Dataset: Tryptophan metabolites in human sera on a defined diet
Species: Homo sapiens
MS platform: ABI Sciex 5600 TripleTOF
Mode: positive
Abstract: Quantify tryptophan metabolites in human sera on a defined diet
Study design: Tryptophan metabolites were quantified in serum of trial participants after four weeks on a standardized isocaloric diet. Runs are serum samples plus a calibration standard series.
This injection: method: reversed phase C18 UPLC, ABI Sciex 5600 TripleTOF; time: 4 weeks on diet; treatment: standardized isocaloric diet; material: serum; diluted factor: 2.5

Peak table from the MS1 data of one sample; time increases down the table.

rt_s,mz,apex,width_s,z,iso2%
1030,173.095,1.3e2,21,-,-
1030,118.096,1.0e2,30,-,-
1030,447.398,9.2e1,18,-,-
1030,319.231,9.2e1,23,-,-
1030,279.122,9.0e1,16,-,-
1030,103.964,7.5e1,25,-,-
1030,311.327,6.7e1,16,-,-
1030,293.232,5.3e1,21,-,-
1030,193.178,4.7e1,18,-,-
1030,179.160,3.5e1,18,-,-
1030,102.136,3.2e1,21,-,-
1030,56.015,3.1e1,14,-,-
1033,337.204,1.6e2,21,-,-
1033,451.430,1.3e2,18,-,-
1033,309.237,6.7e1,25,-,-
1035,375.332,2.2e2,11,-,-
1035,313.310,1.5e2,11,-,-
1035,342.315,1.4e2,23,-,-
1035,383.337,1.0e2,18,-,-
1035,331.321,9.5e1,11,-,-
1035,339.202,9.3e1,14,-,-
1035,228.217,8.5e1,23,-,-
1035,296.291,6.2e1,21,-,-
1035,92.044,6.1e1,30,-,-
1037,351.290,2.2e2,39,-,-
1040,53.016,4.0e2,46,-,-
1040,393.375,1.6e2,9,-,-
1040,54.036,1.2e2,23,-,-
1040,153.142,8.3e1,30,-,-
1047,160.632,5.9e2,14,-,-
1047,226.240,2.9e2,9,-,-
1047,91.061,7.2e1,51,-,-
1047,100.083,5.1e1,25,-,-
1049,212.222,5.8e2,9,-,-
1049,198.205,5.6e2,9,-,-
1049,177.183,4.8e2,14,-,-
1049,270.308,4.3e2,16,-,-
1049,151.161,4.2e2,9,-,-
1049,109.111,4.2e2,12,-,-
1049,114.100,3.9e2,12,-,-
1049,240.256,3.7e2,9,-,-
1049,111.125,3.7e2,14,-,-
1049,128.118,3.6e2,12,-,-
1049,149.146,3.5e2,16,-,-
1049,137.143,3.4e2,14,-,-
1049,142.136,3.3e2,9,-,-
1049,156.153,3.0e2,14,-,-
1049,283.207,2.9e2,18,-,-
1049,123.128,2.8e2,14,-,-
1049,95.093,2.6e2,12,-,-
1049,163.164,2.5e2,16,-,-
1049,264.295,2.3e2,14,-,-
1049,165.180,2.2e2,9,-,-
1049,111.088,1.7e2,11,-,-
1049,496.390,1.3e2,21,-,-
1049,121.112,1.2e2,23,-,-
1049,139.125,1.2e2,21,-,-
1049,296.290,1.0e2,9,-,-
1049,125.105,8.9e1,11,-,-
1049,167.159,7.7e1,18,-,-
1053,219.233,1.2e2,14,-,-
1056,237.245,5.0e2,16,1,-
1056,495.386,4.2e2,14,-,-
1056,255.259,4.1e2,16,-,-
1056,401.383,1.4e2,25,-,-
1058,357.187,8.6e1,7,-,-
1060,370.353,2.2e2,11,-,-
1060,397.378,1.5e2,11,-,-
1060,313.178,7.4e1,14,-,-
1060,297.272,4.6e1,9,-,-
1063,331.320,3.8e2,9,-,-
1063,341.341,4.2e1,16,-,-
1063,445.423,2.7e1,11,-,-
1065,160.631,2.4e2,14,-,-
1065,408.295,6.2e1,16,-,-
1065,341.133,5.3e1,25,-,-
1065,84.004,4.4e1,11,-,-
1065,69.999,4.3e1,11,-,-
1067,250.203,7.4e1,21,-,-
1067,491.421,3.0e1,18,-,-
1070,366.270,1.3e2,7,-,-
1070,170.171,9.3e1,16,-,-
1070,338.236,7.5e1,11,-,-
1072,280.295,1.1e2,53,-,-
1072,487.418,9.0e1,25,-,-
1072,240.255,6.1e1,18,-,-
1072,151.161,5.9e1,14,-,-
1072,285.157,4.8e1,23,-,-
1072,314.184,4.0e1,23,-,-
1074,427.294,1.8e2,11,-,-
1076,443.379,1.4e2,11,-,-
1076,212.222,9.1e1,18,-,-
1076,481.367,7.5e1,11,-,-
1079,358.684,5.6e2,9,-,-
1079,384.367,3.7e2,34,-,-
1079,353.840,3.2e2,32,-,-
1079,221.177,2.6e2,7,-,-
1079,398.888,2.5e2,32,-,-
1079,343.324,2.4e2,28,-,-
1079,361.204,1.8e2,7,-,-
1079,198.203,1.7e2,7,-,-
1079,447.433,1.7e2,41,-,-
1079,249.210,1.5e2,16,-,-
1079,135.128,1.2e2,11,-,-
1079,137.144,1.1e2,7,-,-
1079,313.180,1.0e2,7,-,-
1079,300.174,1.0e2,18,-,-
1079,97.109,8.8e1,14,-,-
1079,299.254,5.2e1,14,-,-
1081,67.033,3.5e2,53,-,-
1081,52.021,2.2e2,80,-,-
1081,429.364,1.4e2,39,-,-
1081,407.393,7.8e1,21,-,-
1081,441.406,5.9e1,21,-,-
1081,51.013,4.4e1,78,-,-
1083,391.374,9.2e1,14,-,-
1083,339.200,8.5e1,21,-,-
1083,475.393,8.5e1,9,-,-
1086,453.413,7.1e1,14,-,-
1086,193.142,5.4e1,23,-,-
1086,393.371,5.3e1,11,-,-
1086,57.056,4.4e1,21,-,-
1088,177.144,6.0e2,9,-,-
1088,353.339,4.9e2,30,-,-
1088,356.334,2.5e2,37,2,-
1088,384.871,2.3e2,51,-,-
1088,383.340,1.8e2,18,-,-
1088,261.157,1.6e2,23,-,-
1088,370.354,1.5e2,21,2,-
1088,427.295,1.5e2,9,-,-
1088,397.379,1.4e2,32,-,-
1088,343.826,1.4e2,16,-,-
1088,279.261,1.4e2,21,-,-
1088,448.437,1.2e2,25,-,-
1088,167.086,1.2e2,30,-,-
1088,372.361,1.1e2,21,-,-
1088,219.196,1.0e2,57,-,-
1088,407.796,1.0e2,23,2,-
1088,409.799,1.0e2,18,-,-
1088,391.819,9.9e1,9,-,-
1088,239.260,9.3e1,25,-,-
1088,399.391,9.1e1,30,-,-
1088,164.158,8.8e1,21,-,-
1088,496.394,8.5e1,37,-,-
1088,325.307,7.9e1,14,-,-
1088,251.151,7.4e1,37,-,-
1088,280.192,7.4e1,23,-,-
1088,251.227,6.9e1,11,-,-
1088,405.372,6.7e1,28,-,-
1088,158.168,6.2e1,21,-,-
1088,221.139,5.7e1,41,-,-
1088,492.433,4.9e1,18,-,-
1090,124.097,3.5e2,83,-,-
1090,338.379,3.3e2,32,-,-
1090,385.376,3.2e2,44,-,-
1090,301.175,9.5e1,37,-,-
1090,54.036,9.1e1,23,-,-
1090,429.310,9.1e1,14,-,-
1090,327.238,8.2e1,11,-,-
1090,473.402,6.2e1,71,-,-
1090,215.147,6.0e1,18,-,-
1090,405.336,5.9e1,32,-,-
1090,323.184,4.8e1,53,-,-
1090,433.380,4.5e1,16,-,-
1090,153.104,4.3e1,32,-,-
1090,115.973,4.1e1,23,-,-
1090,101.067,3.3e1,18,-,-
1093,457.403,2.1e2,25,-,-
1093,367.373,1.8e2,14,-,-
1093,479.446,1.3e2,18,-,-
1093,261.176,1.2e2,28,-,-
1093,413.369,1.2e2,23,-,-
1093,458.400,1.2e2,14,-,-
1093,257.272,8.0e1,18,-,-
1093,315.209,6.3e1,21,-,-
1093,411.365,4.9e1,23,-,-
1093,397.326,4.0e1,21,-,-
1095,357.189,8.2e1,18,-,-
1095,406.798,7.7e1,14,-,-
1095,303.250,7.3e1,16,-,-
1095,372.313,6.6e1,23,-,-
1095,171.116,6.6e1,64,-,-
1095,199.112,5.9e1,21,-,-
1095,241.279,5.5e1,32,-,-
1095,313.307,4.9e1,28,-,-
1095,413.833,4.9e1,25,-,-
1095,309.165,3.5e1,18,-,-
1097,452.439,7.5e1,23,-,-
1099,319.298,6.1e2,16,1,-
1099,300.177,9.8e1,23,-,-
1099,393.379,9.4e1,32,-,-
1099,188.072,8.6e1,37,-,-
1099,295.183,7.2e1,18,-,-
1099,363.340,5.0e1,21,-,-
1099,145.135,4.0e1,18,-,-
1102,429.421,2.5e2,64,-,-
1102,324.361,1.6e2,12,-,-
1102,415.320,1.4e2,23,-,-
1102,467.419,1.3e2,44,-,-
1102,322.801,9.8e1,14,-,-
1102,357.845,9.4e1,18,-,-
1102,277.243,6.6e1,16,-,-
1102,457.349,6.2e1,18,-,-
1102,242.310,5.9e1,55,-,-
1104,334.195,7.7e1,14,-,-
1104,469.420,5.8e1,18,-,-
1104,69.998,5.0e1,41,-,-
1104,407.894,4.7e1,21,-,-
1104,52.008,3.8e1,39,-,-
1106,211.190,4.3e2,11,-,-
1106,225.208,3.9e2,11,-,-
1106,197.173,3.6e2,9,-,-
1106,179.160,3.4e2,11,-,-
1106,379.324,3.2e2,7,-,-
1106,185.171,3.2e2,11,-,-
1106,319.230,2.7e2,28,1,-
1106,183.155,2.7e2,11,-,-
1106,207.195,2.6e2,11,-,-
1106,125.143,2.4e2,9,-,-
1106,199.189,2.3e2,9,-,-
1106,163.164,1.6e2,14,-,-
1106,161.148,1.4e2,14,-,-
1106,157.136,1.3e2,11,-,-
1106,175.165,1.3e2,9,-,-
1106,441.349,1.2e2,30,-,-
1106,109.110,1.0e2,30,-,-
1106,447.395,8.6e1,16,-,-
1106,155.121,7.4e1,25,-,-
1106,213.205,4.4e1,9,-,-
1109,337.205,5.8e2,14,1,38
1109,325.247,5.5e2,11,1,-
1109,193.177,3.4e2,11,-,-
1109,111.126,2.9e2,18,-,-
1109,171.154,2.7e2,11,-,-
1109,97.109,2.2e2,14,-,-
1109,153.141,1.9e2,16,-,-
1109,169.139,1.9e2,11,-,-
1109,136.124,1.4e2,69,-,-
1109,147.130,1.3e2,18,-,-
1109,151.126,1.2e2,21,-,-
1109,143.120,1.2e2,11,-,-
1109,95.093,1.1e2,21,-,-
1109,91.061,1.0e2,18,-,-
1109,139.124,9.8e1,16,-,-
1109,125.105,9.2e1,32,-,-
1109,121.111,8.6e1,14,-,-
1109,164.162,7.7e1,14,-,-
1109,137.144,6.3e1,16,-,-
1109,111.090,6.1e1,14,-,-
1109,105.078,5.7e1,18,-,-
1109,119.096,5.4e1,14,-,-
1111,293.205,4.3e1,16,-,-
1113,195.120,1.6e2,51,-,-
1113,349.223,1.3e2,41,-,-
1113,92.044,4.8e1,74,-,-
1118,150.141,1.7e2,62,-,-
1118,457.405,1.4e2,14,-,-
1118,185.133,5.6e1,37,-,-
1120,308.328,3.7e2,14,1,-
1120,467.421,1.5e2,16,-,-
1120,351.340,8.7e1,9,-,-
1120,291.299,7.5e1,9,-,-
1120,381.318,6.1e1,21,-,-
1120,329.306,3.9e1,9,-,-
1122,55.044,2.4e2,18,-,-
1122,495.461,7.3e1,39,-,-
1122,256.292,7.1e1,14,-,-
1122,301.181,6.3e1,25,-,-
1122,451.431,6.2e1,28,-,-
1122,239.112,5.5e1,37,-,-
1122,234.114,5.2e1,18,-,-
1122,181.174,3.4e1,23,-,-
1125,340.209,1.1e2,16,-,-
1125,421.373,7.5e1,14,-,-
1125,408.297,6.7e1,18,2,-
1127,261.174,1.3e2,32,-,-
1127,370.348,1.0e2,25,-,-
1127,315.210,7.6e1,23,-,-
1127,215.146,6.9e1,32,-,-
1127,213.129,6.1e1,16,-,-
1127,312.359,5.0e1,44,-,-
1127,297.312,4.2e1,23,-,-
1127,367.861,4.0e1,18,-,-
1127,243.162,3.7e1,16,-,-
1129,263.264,3.9e2,12,1,-
1129,385.376,3.9e2,16,-,-
1129,217.128,2.7e2,12,-,-
1129,149.037,2.6e2,53,-,-
1129,415.317,2.0e2,16,-,-
1129,279.189,1.8e2,69,-,-
1129,220.134,1.7e2,9,-,-
1129,397.380,1.6e2,32,-,-
1129,167.086,1.5e2,21,-,-
1129,367.353,1.4e2,12,-,-
1129,236.192,1.4e2,39,-,-
1129,211.189,1.3e2,23,-,-
1129,393.250,1.1e2,18,-,-
1129,221.173,1.0e2,23,-,-
1129,280.194,9.6e1,14,-,-
1129,203.200,9.3e1,14,-,-
1129,421.273,8.6e1,11,-,-
1129,377.421,8.0e1,21,-,-
1129,351.220,7.8e1,11,-,-
1129,284.323,5.7e1,23,-,-
1129,336.165,5.3e1,23,-,-
1129,371.209,5.0e1,21,-,-
1129,433.410,5.0e1,21,-,-
1129,397.887,4.6e1,14,-,-
1129,138.140,4.6e1,18,-,-
1129,386.334,4.2e1,41,-,-
1132,108.089,3.2e2,64,-,-
1132,407.393,1.0e2,46,-,-
1132,193.141,6.6e1,28,-,-
1132,399.352,5.3e1,14,-,-
1132,185.094,4.5e1,23,-,-
1134,395.432,1.3e2,34,-,-
1134,355.150,5.4e1,60,-,-
1134,448.433,4.5e1,25,-,-
1136,53.016,2.5e2,67,-,-
1136,419.362,1.5e2,55,-,-
1136,171.115,8.5e1,32,-,-
1136,271.292,4.5e1,25,-,-
1136,135.129,4.0e1,46,-,-
1136,101.971,3.3e1,23,-,-
1139,371.359,5.0e2,18,2,-
1139,319.230,4.7e2,14,1,-
1139,410.809,4.5e2,9,2,-
1139,392.331,4.1e2,41,-,-
1139,424.826,3.9e2,23,2,-
1139,423.818,3.7e2,23,2,-
1139,390.816,3.0e2,21,-,-
1139,338.379,2.9e2,25,-,-
1139,391.817,2.6e2,14,-,-
1139,385.880,2.5e2,16,-,-
1139,405.333,2.4e2,11,2,-
1139,404.833,2.1e2,23,-,-
1139,469.424,1.9e2,18,-,-
1139,386.806,1.8e2,11,-,-
1139,404.327,1.8e2,11,-,-
1139,303.250,1.6e2,9,-,-
1139,467.426,1.6e2,9,-,-
1139,372.790,1.6e2,18,-,-
1139,341.215,1.5e2,23,-,-
1139,441.349,1.5e2,32,-,-
1139,436.393,1.4e2,16,-,-
1139,397.795,1.4e2,18,-,-
1139,256.289,1.4e2,23,-,-
1139,449.413,1.4e2,16,-,-
1139,339.382,1.3e2,18,-,-
1139,421.810,1.2e2,16,-,-
1139,489.410,1.1e2,18,-,-
1139,167.051,1.1e2,11,-,-
1139,250.204,1.0e2,39,-,-
1139,422.812,1.0e2,18,-,-
1139,407.799,9.4e1,37,-,-
1139,397.879,9.1e1,18,-,-
1139,496.393,9.0e1,25,-,-
1139,361.207,8.2e1,30,-,-
1139,255.258,8.1e1,7,-,-
1139,355.324,8.1e1,30,-,-
1139,386.365,7.4e1,23,-,-
1139,447.397,5.7e1,25,-,-
1139,296.290,5.5e1,16,-,-
1139,383.360,5.3e1,28,-,-
1139,423.355,4.4e1,25,-,-
1141,114.100,2.0e2,55,-,-
1141,305.189,2.0e2,48,-,-
1141,410.302,1.4e2,23,-,-
1141,403.823,1.3e2,21,-,-
1141,349.325,7.9e1,16,-,-
1141,125.996,6.9e1,39,-,-
1141,99.976,6.5e1,78,-,-
1141,414.824,6.1e1,18,-,-
1141,273.196,5.6e1,21,-,-
1141,105.962,4.9e1,34,-,-
1141,429.293,4.5e1,21,-,-
1141,493.446,3.8e1,18,-,-
1143,416.322,6.7e1,16,-,-
1143,193.178,5.5e1,25,-,-
1143,341.340,5.4e1,18,-,-
1143,147.128,4.0e1,25,-,-
1145,408.355,4.1e2,16,-,-
1145,228.220,3.9e2,14,1,-
1145,226.203,3.3e2,14,-,-
1145,191.163,6.2e1,12,-,-
1145,371.145,4.8e1,28,-,-
1145,175.164,4.4e1,21,-,-
1145,318.265,4.3e1,16,-,-
1145,88.119,3.3e1,46,-,-
1148,184.091,3.8e2,21,-,-
1148,370.301,3.8e2,11,2,-
1148,296.326,2.7e2,16,-,-
1148,393.337,2.6e2,23,-,-
1148,409.803,2.5e2,9,-,-
1148,404.830,1.7e2,23,-,-
1148,400.815,1.3e2,9,-,-
1148,321.246,1.2e2,25,-,-
1148,209.175,1.2e2,14,-,-
1148,419.360,9.9e1,9,-,-
1148,310.344,9.0e1,32,-,-
